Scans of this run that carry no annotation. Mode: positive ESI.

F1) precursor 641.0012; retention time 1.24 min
602.021=100.0
603.028=16.9
623.040=13.9
518.006=12.9

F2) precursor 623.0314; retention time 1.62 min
623.032=100.0
540.006=96.2
477.989=36.9
558.017=32.7
393.970=20.6
475.994=19.7
455.987=18.7
415.973=13.8
413.977=12.8
331.954=9.9
541.010=9.6
351.961=7.4
457.983=6.5
559.020=5.6
289.942=5.4
478.992=5.1
269.936=4.8
395.966=4.2

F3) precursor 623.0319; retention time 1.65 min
623.032=100.0
540.006=97.6
477.989=35.6
558.016=30.5
475.994=20.5
455.988=18.2
393.972=17.4
415.971=13.4
413.976=12.8
541.009=10.8
331.955=10.7
351.960=6.6
289.943=4.9
457.983=4.7
478.985=4.5
329.960=3.9
373.965=3.8
333.949=3.7

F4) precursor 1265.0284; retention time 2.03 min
644.012=100.0
622.043=14.6
645.012=11.6
623.044=3.5

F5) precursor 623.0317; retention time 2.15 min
623.032=100.0
540.006=90.9
477.989=37.5
558.017=27.7
475.994=19.3
393.970=16.0
455.986=14.0
413.977=11.5
415.973=11.3
541.009=10.0
331.954=8.7
351.959=7.1
457.982=6.1
289.944=5.0
478.989=4.8
287.947=4.2
559.021=3.6

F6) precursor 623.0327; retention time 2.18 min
623.032=100.0
540.007=94.2
477.990=35.4
558.017=26.6
475.993=19.3
393.970=18.6
455.986=17.2
413.977=13.9
415.973=13.2
331.953=10.0
541.009=9.7
351.960=6.4
457.980=5.4
289.943=5.4
478.993=3.7

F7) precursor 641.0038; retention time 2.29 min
602.018=100.0
640.995=38.5
478.244=15.3
268.113=14.3
603.028=14.1
603.073=14.1
384.296=13.9
444.694=11.7

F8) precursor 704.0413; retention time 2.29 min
644.008=100.0
602.022=22.8
645.021=21.3
582.021=9.3
113.100=6.5
685.983=5.2
372.915=4.7
584.760=4.5
646.030=4.5
518.018=4.3
598.274=4.3

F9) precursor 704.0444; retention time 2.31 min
644.012=100.0
602.014=20.0
645.011=16.1
97.104=5.6
375.220=5.1
539.997=4.9
375.933=4.8

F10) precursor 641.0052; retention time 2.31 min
602.020=100.0
540.000=21.8
603.020=20.3
531.770=14.4
625.025=12.9

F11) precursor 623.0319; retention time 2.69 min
623.033=100.0
540.007=99.2
477.991=36.0
558.018=30.1
393.970=20.9
475.993=20.8
455.988=15.3
415.974=12.3
413.977=12.2
541.012=10.3
331.953=10.0
351.960=6.9
457.984=6.6
353.955=5.4
289.943=4.8
395.965=4.4
329.957=3.7
391.976=3.7

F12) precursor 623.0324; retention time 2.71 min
540.006=100.0
623.032=99.4
477.990=34.5
558.016=33.2
475.994=21.8
393.970=19.4
455.987=17.8
413.976=12.6
415.972=11.8
541.009=11.4
331.953=8.4
457.982=6.6
351.960=5.4
289.942=4.3
373.965=4.1
559.020=4.1
395.967=3.9

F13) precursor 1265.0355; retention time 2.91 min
644.011=100.0
645.020=14.5
622.030=12.3
792.065=4.9

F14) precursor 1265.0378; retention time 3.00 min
644.015=100.0
622.026=15.9
645.020=14.8
623.039=6.5
407.192=3.5

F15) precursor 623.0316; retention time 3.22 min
623.032=100.0
540.006=88.9
477.989=35.7
558.017=28.8
455.987=18.0
475.995=18.0
393.970=17.6
541.008=12.6
413.976=11.8
415.973=11.8
331.955=10.1
351.959=6.6
289.941=6.2
457.984=5.1
478.990=4.5
291.939=4.0
373.963=4.0
353.954=4.0

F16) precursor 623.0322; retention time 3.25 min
623.033=100.0
540.006=94.3
477.989=35.6
558.018=30.9
455.987=19.7
475.994=19.0
393.970=15.2
413.978=12.1
415.972=11.4
541.011=9.2
331.954=9.0
351.960=7.4
457.981=5.7
478.987=4.9
289.942=4.9
291.939=4.5
329.958=3.8

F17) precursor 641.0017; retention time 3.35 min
602.019=100.0
603.034=24.7
540.004=20.1
168.038=17.0
494.085=14.4
300.995=13.6
604.039=13.4

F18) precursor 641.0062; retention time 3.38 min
602.021=100.0
603.027=36.1
582.007=11.9
518.008=11.1
282.912=10.2
477.030=9.2

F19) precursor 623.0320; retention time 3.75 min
623.032=100.0
540.006=96.7
477.989=38.8
558.016=32.5
475.994=22.7
393.970=20.8
455.987=19.1
415.972=14.0
413.976=13.0
541.009=11.9
331.953=10.2
351.959=8.6
457.982=5.7
289.944=5.6
478.986=5.2
287.947=4.4
290.926=4.2

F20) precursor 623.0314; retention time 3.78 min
623.032=100.0
540.005=99.0
477.989=38.9
558.017=31.0
393.970=20.5
475.993=20.1
455.987=17.3
413.977=14.6
415.973=12.4
541.008=11.6
331.955=10.0
351.960=7.9
289.943=5.7
478.990=5.1
457.982=4.8
353.956=4.1
333.948=4.0
269.937=3.9

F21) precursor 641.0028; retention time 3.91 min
602.021=100.0
641.003=21.5
582.003=21.2
622.023=14.1
526.706=11.0
246.920=10.8
482.975=10.5

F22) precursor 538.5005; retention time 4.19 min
484.250=100.0
148.004=95.7
502.259=89.2
520.271=80.0
413.266=71.6
395.257=63.9
503.261=29.2
485.249=27.4
462.266=22.7
359.234=21.4
414.270=16.7
486.252=14.1
396.261=12.2
337.252=11.6
521.275=11.0
377.244=10.3
504.259=8.1
464.273=5.3

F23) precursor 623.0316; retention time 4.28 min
540.005=100.0
623.032=95.8
477.990=37.8
558.016=32.0
455.988=19.9
475.993=19.4
393.971=17.9
413.975=13.3
415.973=13.0
541.009=10.8
331.954=9.8
351.961=7.6
457.983=6.6
289.945=6.3
395.966=4.8
478.985=4.6
559.023=4.5
329.956=3.7

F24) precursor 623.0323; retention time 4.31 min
623.032=100.0
540.006=97.5
477.989=39.0
558.016=34.3
475.993=21.5
455.987=20.0
393.970=19.2
415.972=15.2
413.975=13.9
331.953=12.4
541.008=11.7
351.962=7.8
289.942=6.9
457.982=6.2
353.956=4.5
395.967=4.2
559.020=4.1
478.988=4.1

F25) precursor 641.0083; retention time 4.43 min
602.023=100.0
335.005=24.9
411.964=24.3
281.926=22.3
485.985=20.2
601.005=20.2
603.031=20.2
529.088=19.7
225.080=19.4

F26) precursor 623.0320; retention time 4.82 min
540.006=100.0
623.032=97.1
477.989=39.9
558.018=33.0
475.993=22.9
393.970=21.4
455.986=20.3
415.972=14.6
413.976=13.8
331.954=11.0
541.008=10.6
351.959=9.1
457.985=7.3
289.942=6.5
353.954=5.2
478.993=4.6
269.936=4.4
395.966=4.4

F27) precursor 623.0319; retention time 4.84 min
540.006=100.0
623.032=95.6
477.989=40.1
558.017=36.3
393.970=26.3
475.993=24.4
455.987=20.5
415.973=16.4
413.977=14.3
541.010=13.3
331.954=11.0
351.961=9.7
289.943=7.6
457.985=7.0
395.969=5.6
269.937=5.3
353.955=5.3
478.987=5.0

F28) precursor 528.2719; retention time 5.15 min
528.272=100.0
520.220=18.3
522.252=4.6
466.307=3.4
504.254=2.9
341.273=2.2
462.037=2.1
518.268=2.0
191.142=1.8
123.042=1.7
467.286=1.7
298.253=1.7
245.232=1.7
323.271=1.7

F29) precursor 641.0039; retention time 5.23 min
602.024=100.0
640.999=19.0
133.963=16.5
453.347=15.9
218.096=15.4
518.889=14.8
178.993=14.6
490.995=14.6

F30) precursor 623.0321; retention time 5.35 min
540.007=100.0
623.033=92.2
477.989=39.0
558.016=33.2
455.988=20.7
475.992=20.7
393.971=20.6
415.973=15.3
413.976=13.9
541.010=12.0
331.954=11.7
351.958=9.5
457.981=6.0
287.949=6.0
289.942=5.1
478.989=4.9
269.938=4.5
290.928=4.3

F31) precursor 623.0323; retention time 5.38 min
623.033=100.0
540.007=95.5
477.989=35.1
558.017=31.4
475.993=19.0
455.987=16.2
393.971=15.9
541.009=12.3
413.977=12.0
415.974=9.7
331.954=9.4
351.961=5.9
457.984=5.3
289.944=5.2
353.956=5.2
478.993=4.9
373.965=3.8
290.929=3.7

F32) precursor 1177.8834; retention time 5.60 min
357.278=100.0
358.281=27.2
375.289=20.3
785.591=9.4
376.293=5.7
339.268=5.0
786.594=4.7
359.287=3.1
767.581=1.9
393.299=1.9
340.270=1.7
787.598=1.6
768.592=1.1

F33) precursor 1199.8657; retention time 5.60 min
415.281=100.0
416.285=25.2
433.292=20.5
807.573=14.3
808.581=7.7
434.296=5.5
417.288=4.2
809.587=1.8
456.308=1.1
435.297=1.0

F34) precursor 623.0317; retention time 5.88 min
623.031=100.0
540.005=99.3
477.989=39.8
558.016=31.1
475.993=21.8
393.971=21.5
455.987=18.8
413.976=13.7
415.973=13.6
541.008=11.8
331.955=10.0
351.960=8.8
289.943=6.3
353.957=5.9
457.982=5.9
287.948=4.6
559.018=4.5
395.965=4.3

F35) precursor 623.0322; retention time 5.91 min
540.005=100.0
623.031=97.6
477.988=39.1
558.016=29.7
475.994=22.8
393.970=19.4
455.989=16.8
413.975=15.6
415.972=13.1
541.008=11.3
331.954=10.1
457.982=7.0
351.960=6.7
478.988=5.0
287.948=4.6
329.958=4.5
289.943=4.5
395.965=4.3

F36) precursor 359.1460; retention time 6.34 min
359.147=100.0
301.142=54.4
106.088=24.7
109.066=21.4
303.088=20.5
340.345=19.8
102.090=17.6
314.345=17.6
342.361=17.6
207.136=16.7
214.097=16.3
256.226=16.1
324.063=15.9
323.868=14.8
133.098=14.5
268.013=14.5

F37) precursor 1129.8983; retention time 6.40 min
359.294=100.0
360.298=25.0
341.284=12.4
323.273=3.8
361.301=3.2
342.287=3.1
195.138=2.6
245.226=2.3
249.185=2.3
209.154=2.1
169.123=2.1
223.169=2.1
263.200=2.1
177.164=1.9
149.133=1.8
163.148=1.8
237.185=1.6
191.179=1.6

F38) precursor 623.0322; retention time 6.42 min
623.031=100.0
540.005=93.4
477.988=36.4
558.015=34.6
475.994=19.9
393.970=18.7
455.987=15.4
541.008=12.6
415.971=12.2
413.976=11.8
331.955=10.5
351.959=8.5
457.984=6.9
289.944=5.9
395.963=4.6
353.956=4.1
478.985=3.8

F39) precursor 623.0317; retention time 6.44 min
540.006=100.0
623.032=98.2
477.989=37.7
558.017=35.7
475.993=23.3
455.987=21.3
393.971=18.9
413.977=15.9
331.954=12.8
415.974=11.5
541.009=10.4
351.960=9.0
289.944=7.3
457.984=5.3
373.965=5.2
291.940=4.7
353.956=4.5
478.990=4.3

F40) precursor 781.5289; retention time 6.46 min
781.531=100.0
184.073=7.4
622.033=3.8
579.527=3.3
303.673=3.2
425.134=3.2

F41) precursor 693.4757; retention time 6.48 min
693.474=100.0
602.015=1.2
540.000=1.1
184.073=1.1
369.990=0.9
151.987=0.7
118.101=0.7
326.240=0.7

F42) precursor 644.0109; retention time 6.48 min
133.086=100.0
177.113=31.2
459.280=30.4
460.284=15.3
644.013=13.9
239.150=8.8
178.119=6.8
175.095=6.7
222.144=6.1
265.162=5.7
184.070=5.4
361.161=5.0
263.185=4.8
622.036=4.6
131.070=4.2
326.965=4.1
134.099=4.0
135.089=4.0

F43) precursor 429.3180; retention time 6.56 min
429.316=100.0
311.294=49.8
312.296=10.8
324.332=8.9
313.288=4.8
121.101=4.5
162.004=3.4
325.345=3.0
339.991=3.0
180.181=3.0
313.148=3.0
123.114=2.9
405.211=2.8

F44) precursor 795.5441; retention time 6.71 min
795.544=100.0
729.936=4.6
540.007=2.2
133.084=1.5
711.912=1.5
691.929=1.4
730.934=1.3
177.114=1.0
327.200=0.8
735.914=0.8
731.938=0.7
712.921=0.7
747.945=0.7
749.951=0.7
520.002=0.7
709.926=0.7
567.908=0.7
602.032=0.6

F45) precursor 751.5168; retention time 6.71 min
751.518=100.0
729.947=1.1
184.070=0.8
133.086=0.8
177.114=0.7
709.926=0.7
602.042=0.6
222.143=0.6

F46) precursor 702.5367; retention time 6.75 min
184.073=100.0
133.087=96.9
177.111=61.5
503.309=35.0
504.312=13.8
702.537=11.2
221.138=11.2
644.002=7.7
185.078=6.2
134.088=5.8
239.149=5.4
283.175=5.1
327.197=4.4
223.152=4.4
309.196=4.2
195.127=4.1
175.098=4.1
265.171=3.9

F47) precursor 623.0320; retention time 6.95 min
540.006=100.0
623.032=92.7
477.988=37.1
558.017=33.7
475.992=24.5
393.970=20.1
455.987=18.7
413.977=14.2
331.953=13.1
415.971=13.0
541.008=11.7
351.959=9.6
289.940=6.6
457.985=5.6
269.937=4.8
353.953=4.7
395.966=4.6
373.966=4.6

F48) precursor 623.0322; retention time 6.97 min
623.032=100.0
540.006=99.1
477.989=39.7
558.016=33.6
393.971=20.7
475.994=19.3
455.986=19.1
541.009=14.0
413.977=12.7
415.973=12.3
331.954=12.0
457.984=7.1
351.960=7.1
289.943=6.7
353.952=4.5
395.967=4.2
559.021=4.1
287.947=4.1

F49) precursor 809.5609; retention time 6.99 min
809.556=100.0
184.073=17.6
133.083=3.1
135.093=2.7
699.969=2.0
347.187=2.0
507.257=2.0

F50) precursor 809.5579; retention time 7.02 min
809.559=100.0
184.074=31.0
622.040=5.8
133.082=4.5
283.073=3.9
770.104=3.6
185.075=3.5
725.558=3.2

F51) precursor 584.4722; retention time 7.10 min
133.086=100.0
371.226=48.5
177.117=33.1
221.143=15.7
558.013=13.7
239.148=11.1
327.199=9.2
283.169=9.1
134.089=8.0
372.223=6.5
195.125=5.3
207.106=4.0
475.997=3.9
147.117=3.4
393.975=3.3
271.248=3.2
284.178=3.2
120.059=3.1

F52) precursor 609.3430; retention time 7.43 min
609.343=100.0
347.188=38.7
365.203=19.3
329.184=11.3
327.178=10.4
348.182=8.6
607.350=6.4
283.268=5.4
366.210=4.8
311.168=4.3
345.199=4.1
321.234=4.0
604.416=4.0
604.455=4.0
354.223=4.0

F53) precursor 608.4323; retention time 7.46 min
347.187=100.0
329.176=41.7
327.160=31.1
365.197=26.7
330.181=24.4
348.189=19.0
311.166=15.2
346.183=12.1
349.194=10.5
309.155=9.0
255.229=6.7
265.109=6.2
352.194=5.9
325.161=5.7
133.086=5.1
279.248=5.1
312.163=5.0
345.191=4.9

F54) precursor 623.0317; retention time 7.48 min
623.032=100.0
540.005=95.0
477.990=34.8
558.016=29.2
475.994=23.3
393.971=17.9
455.987=17.6
413.975=13.6
415.975=13.2
541.009=11.6
331.954=11.3
351.959=7.5
457.981=6.0
289.942=5.5
353.956=5.3
478.989=5.2
291.938=4.5
395.965=4.3

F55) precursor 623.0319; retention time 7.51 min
623.032=100.0
540.006=98.8
477.989=38.1
558.016=32.3
475.993=22.5
455.986=20.9
393.971=19.5
415.970=16.9
541.009=15.0
413.977=14.3
331.954=11.3
351.961=9.8
289.942=6.8
287.947=6.5
457.982=5.5
373.966=5.0
291.939=4.9
353.959=4.6

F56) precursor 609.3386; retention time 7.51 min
609.337=100.0
607.311=2.7
283.268=2.5
177.126=2.4
319.203=2.0
481.823=1.8
374.202=1.7
131.981=1.7
175.131=1.7

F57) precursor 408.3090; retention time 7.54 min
250.180=100.0
266.174=43.4
178.119=27.7
206.150=17.6
192.135=15.9
184.074=15.6
164.105=13.8
248.162=10.9
193.141=9.6
251.179=8.2
108.042=7.8
221.175=6.9
165.112=5.9
150.088=5.7
179.124=5.4
267.174=5.1
264.269=5.0
121.031=4.9

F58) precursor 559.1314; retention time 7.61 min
559.131=100.0
223.063=18.5
227.039=15.0
357.080=14.8
358.075=13.9
224.064=12.2
226.060=10.7
285.015=9.1
300.063=8.7
301.063=8.2
287.002=8.1
225.041=7.9
359.037=7.6
299.060=6.7
226.041=6.5
176.048=6.0
286.012=5.9
304.025=5.5

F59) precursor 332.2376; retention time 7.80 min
332.236=100.0
220.112=76.8
221.117=23.4
260.142=21.0
261.150=12.7
142.063=8.4
134.098=8.0
215.881=6.5
288.862=6.0
122.094=5.4
165.111=5.3
330.342=5.3
222.142=5.2

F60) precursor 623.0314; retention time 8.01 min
623.034=100.0
540.006=95.7
477.989=39.5
558.017=34.4
475.995=18.4
393.972=18.3
455.988=18.1
415.974=12.9
413.979=12.3
541.008=10.7
331.954=9.9
351.959=6.6
289.943=5.9
457.982=4.8
478.990=4.3
353.954=3.9
287.946=3.7
373.965=3.5

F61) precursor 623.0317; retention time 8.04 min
540.007=100.0
623.033=96.8
477.990=38.3
558.016=32.4
393.970=27.3
475.995=23.1
455.988=20.7
413.977=14.8
541.009=13.3
415.971=13.2
331.953=11.4
351.959=9.5
457.982=7.8
289.945=5.9
353.956=5.8
269.937=5.7
395.965=5.1
291.938=4.7

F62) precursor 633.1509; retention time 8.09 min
633.150=100.0
301.062=28.5
357.071=21.1
223.061=17.0
225.057=15.5
355.072=12.4
287.004=11.6
358.073=11.5
356.070=10.6
226.044=9.0
360.065=5.5
224.065=5.2
227.038=4.9
226.068=4.8
299.076=4.7
631.483=4.5
305.017=4.4
431.089=4.3

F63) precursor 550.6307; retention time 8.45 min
550.626=100.0
282.280=49.2
296.263=34.9
313.287=14.5
281.291=9.3
299.304=8.1
297.269=7.6
493.994=5.6
273.903=5.2
299.280=4.9
366.013=4.9
267.075=4.8
109.069=4.6
207.100=4.3
193.018=4.2
419.380=4.1

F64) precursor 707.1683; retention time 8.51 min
707.171=100.0
184.073=66.7
223.063=15.7
301.062=13.7
299.064=13.0
357.068=11.6
356.077=10.0
285.012=9.7
355.074=9.3
359.033=9.3
358.062=7.5
225.058=7.1
361.026=7.1
185.079=6.8
224.065=6.4
287.006=6.3
360.030=5.9
432.085=5.7

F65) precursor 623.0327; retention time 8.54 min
540.006=100.0
623.032=86.6
477.991=35.3
558.018=29.4
393.970=22.3
475.992=22.2
455.986=18.6
413.977=15.4
415.972=14.5
331.953=10.7
541.008=10.5
351.961=10.0
289.945=6.8
353.956=5.8
457.984=5.7
478.990=4.6
269.937=4.5
287.948=4.4

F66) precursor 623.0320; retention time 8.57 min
540.007=100.0
623.031=93.5
477.990=40.3
558.019=30.2
393.971=25.5
475.995=22.5
455.987=18.9
415.973=12.6
413.976=12.4
541.008=11.8
331.955=10.1
351.961=9.2
289.943=5.6
457.983=5.6
373.964=5.1
290.930=4.9
353.957=4.9
274.933=4.4

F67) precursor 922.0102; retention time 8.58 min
922.006=100.0
415.173=12.1
527.298=9.2
471.237=8.8
528.303=7.0
416.177=6.0
472.238=4.8
581.238=3.9
582.241=3.5
789.986=2.8
563.223=2.8
529.302=2.4
675.350=2.4
731.420=2.0
732.419=2.0
676.349=1.9
619.276=1.8
564.240=1.7

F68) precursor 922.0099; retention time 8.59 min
922.009=100.0
527.297=16.6
415.175=16.1
528.303=14.8
471.237=13.1
472.244=12.3
416.177=10.0
581.233=4.4
473.244=4.0
619.291=3.8
620.289=3.7
529.304=3.7
563.229=3.7
732.415=3.1
219.173=3.1
417.181=2.8
637.302=2.8
676.354=2.6

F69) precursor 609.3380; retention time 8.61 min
609.339=100.0
124.087=10.3
125.084=8.5
607.404=3.4
282.277=2.3
310.316=2.1
490.993=1.8
126.088=1.6
105.069=1.6
355.075=1.6
243.061=1.6
293.300=1.6
474.425=1.6
606.361=1.6
259.087=1.5
285.229=1.5
290.965=1.5

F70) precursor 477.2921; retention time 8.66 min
253.043=100.0
309.105=50.3
365.166=27.3
254.047=11.2
310.109=9.5
147.113=9.2
271.052=7.6
366.173=6.9
383.178=5.2
327.115=4.7
272.056=4.3
189.162=4.1
307.155=3.8
307.106=3.6
475.281=3.4
255.058=3.0
307.053=3.0
364.169=2.9

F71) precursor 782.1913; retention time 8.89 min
782.192=100.0
184.072=28.0
355.070=22.0
357.066=20.6
361.027=14.0
285.011=12.1
225.048=11.9
299.066=10.9
358.063=10.9
356.071=10.3
360.029=8.8
301.056=8.1
167.056=8.0
432.085=7.6
223.064=7.4
305.020=7.4
300.063=7.3
362.031=6.5

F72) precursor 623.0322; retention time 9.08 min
623.032=100.0
540.006=95.5
477.990=39.1
558.017=34.3
475.994=23.1
393.970=22.9
455.988=16.5
413.978=14.6
415.972=12.9
331.953=11.3
541.009=11.2
351.960=8.4
289.944=6.3
457.982=6.0
478.991=5.5
329.958=5.1
353.953=5.0
373.964=4.0

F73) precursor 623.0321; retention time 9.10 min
540.006=100.0
623.032=93.6
477.989=37.5
558.017=29.0
475.993=22.5
393.972=21.8
455.987=18.7
413.977=13.3
415.971=12.9
331.953=10.4
541.007=9.7
351.960=9.2
457.982=7.0
289.944=7.0
353.957=4.3
287.946=4.3
290.928=4.1
478.985=4.1

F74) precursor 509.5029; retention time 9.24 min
282.280=100.0
254.248=91.6
226.218=31.8
310.312=22.0
283.281=18.4
255.254=15.7
281.296=14.6
253.261=9.0
309.325=7.8
271.275=7.7
227.218=6.8
299.303=6.5
311.312=4.9
327.336=3.8
123.116=3.5
243.246=3.1
509.510=3.1
300.312=2.3

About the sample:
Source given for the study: Chordata
Instrument: maXis
Animal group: reptile
Method: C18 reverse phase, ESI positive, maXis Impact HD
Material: feces (bile acid extract)
Health: no disease reported
Extract: methanol (100%)
Study: TEST Bile Acids
